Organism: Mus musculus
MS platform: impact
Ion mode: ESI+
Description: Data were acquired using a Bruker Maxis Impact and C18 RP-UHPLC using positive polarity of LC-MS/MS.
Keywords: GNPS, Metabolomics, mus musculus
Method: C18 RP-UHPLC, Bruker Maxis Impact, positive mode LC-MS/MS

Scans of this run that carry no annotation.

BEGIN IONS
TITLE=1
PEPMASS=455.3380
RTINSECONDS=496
455.3342 999
120.0825 180
341.3108 170
169.0271 131
113.0012 71
342.3089 47
121.0851 45
END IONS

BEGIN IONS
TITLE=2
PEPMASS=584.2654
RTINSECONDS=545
299.1400 999
286.1320 217
300.1429 197
584.2675 56
301.1482 44
END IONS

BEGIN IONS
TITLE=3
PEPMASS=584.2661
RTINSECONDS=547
299.1398 999
286.1311 248
300.1432 181
584.2648 54
287.1355 48
END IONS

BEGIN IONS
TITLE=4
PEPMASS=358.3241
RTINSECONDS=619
219.1747 999
220.1776 145
203.1433 139
343.2963 121
115.9647 70
273.2231 66
163.1131 58
245.1955 51
END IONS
